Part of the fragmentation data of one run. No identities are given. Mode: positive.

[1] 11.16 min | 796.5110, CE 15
184.0732	4
613.4727	1
737.4557	1
738.4590	1
739.4644	1
780.0053	1
796.5097	100

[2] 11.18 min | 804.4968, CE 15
125.0020	2
146.9813	2
184.0715	15
186.0806	3
350.1892	2
595.3841	2
601.5199	4
623.4939	13
623.5114	4
624.4858	2
624.5004	3
693.3234	2
720.2179	2
736.7165	2
747.4670	4
747.4866	16
760.4719	4
760.5488	2
760.9811	2
761.4666	2
762.4819	3
768.4561	3
773.9004	2
775.9050	2
782.5613	2
797.0483	4
804.4918	100
804.5050	92

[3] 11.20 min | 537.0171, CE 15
56.9127	25
89.0616	33
206.8823	25
266.0238	42
281.0557	46
285.0342	30
319.9718	42
337.6856	37
378.2187	25
391.0966	39
414.9072	30
417.0324	61
421.2319	28
453.2202	26
456.2754	30
495.1954	39
497.2714	44
498.2805	51
504.2992	54
529.2845	100
535.1875	37

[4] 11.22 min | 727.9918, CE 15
89.0573	8
89.0609	10
133.0858	17
144.0796	20
177.1140	12
184.0711	10
188.1044	14
333.1891	14
377.2054	17
413.2859	14
421.2352	14
462.7167	8
593.3440	9
657.3664	10
686.4492	15
686.9563	17
687.4471	12
694.4376	20
694.9295	37
695.4308	10
695.9383	10
701.3814	10
705.9868	12
719.4783	14
725.4437	10
726.4273	11
727.9855	100
727.9992	100

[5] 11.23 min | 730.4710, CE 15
184.0718	2
185.0791	1
319.1514	1
484.2773	1
535.9597	1
545.4657	1
589.4872	1
611.1191	1
611.2056	1
631.6796	1
654.1108	1
656.5753	1
663.1523	1
677.9742	1
684.8492	1
687.9609	1
695.9291	1
698.3362	1
728.4880	1
730.4707	100

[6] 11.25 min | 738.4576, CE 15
133.0845	7
147.0898	5
177.0349	6
179.0293	7
186.1135	4
248.7712	5
274.2603	4
312.2973	7
313.2753	5
341.6571	8
369.2550	5
370.2693	4
530.3146	4
557.3843	4
599.4994	17
599.8525	5
622.3826	5
642.4086	6
662.5054	4
664.4197	7
672.4207	14
703.4155	6
703.4331	7
703.4626	7
708.4653	6
719.5382	9
728.4822	4
738.4524	100

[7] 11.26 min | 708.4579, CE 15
89.0612	1
139.8265	1
149.1299	1
197.1277	1
238.9446	1
247.1005	1
259.2409	1
311.0840	1
341.1981	1
342.2350	1
369.3438	2
374.0861	1
434.8665	2
458.3145	1
468.2763	2
514.8358	1
527.9919	1
532.4413	1
582.1340	1
617.3318	1
628.9006	2
665.9357	4
673.4127	2
677.0851	2
679.9307	1
680.7661	1
681.7299	1
708.4600	100

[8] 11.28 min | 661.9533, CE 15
89.0592	40
133.0846	22
171.7990	12
177.1116	19
236.8972	14
333.1901	58
377.2108	23
377.2217	14
379.9119	12
412.2240	12
413.3574	12
421.2397	40
433.3083	14
443.4530	12
461.0638	13
511.3734	16
560.1330	12
574.0281	13
611.3295	16
620.4062	37
628.1971	14
628.4025	16
635.2408	13
644.6652	21
653.9367	14
653.9530	14
657.3648	27
661.9496	100

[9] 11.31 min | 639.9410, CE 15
85.1000	62
89.0594	50
133.0836	65
177.1103	53
333.1835	37
341.3270	66
377.2060	50
382.3757	38
385.9290	36
415.2162	36
421.2483	41
422.2466	46
465.2754	36
469.7774	37
477.0702	40
479.2443	40
487.3172	69
513.4081	45
545.4718	100
557.3971	40
575.2098	39
598.8904	85
606.1083	62
606.8757	99
613.3425	64
614.8222	45
631.4273	39
639.9392	52

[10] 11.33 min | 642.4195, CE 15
66.0884	4
111.0789	3
120.1453	3
133.0988	2
239.1453	3
271.1493	4
284.2676	11
322.0667	3
357.1970	5
459.3047	3
461.3201	4
477.0123	3
478.7117	3
490.5380	3
493.7440	4
519.2995	4
521.2509	7
528.3115	3
560.2282	4
576.8883	4
579.3539	3
580.5645	2
583.2733	4
606.8799	2
608.1135	4
610.1221	3
627.3425	5
642.4180	100

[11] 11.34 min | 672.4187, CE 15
91.0523	66
111.8728	34
283.2694	52
303.2290	42
346.1616	72
389.2138	23
403.2253	38
411.2449	42
415.7462	43
419.2787	45
421.2265	34
462.4943	52
507.1335	28
523.4691	58
530.3775	28
594.8661	25
622.0515	88
624.1841	26
645.2451	46
645.7921	43
648.7009	42
655.7886	28
656.2870	25
672.4249	100

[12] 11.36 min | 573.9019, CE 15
89.0604	96
133.0859	52
166.0913	63
234.1239	45
271.1566	50
273.3324	82
287.2524	71
309.2996	53
311.8403	53
333.1926	62
356.6608	48
372.0073	50
373.9131	67
377.2114	82
386.0079	50
422.8497	48
424.0426	63
436.2284	46
438.4543	100
439.2465	55
448.6831	65
472.3224	48
473.9261	47
476.4476	73
479.2460	46
490.6844	66
503.4896	42
545.4138	52

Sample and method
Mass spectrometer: Waters SYNAPT G2-S
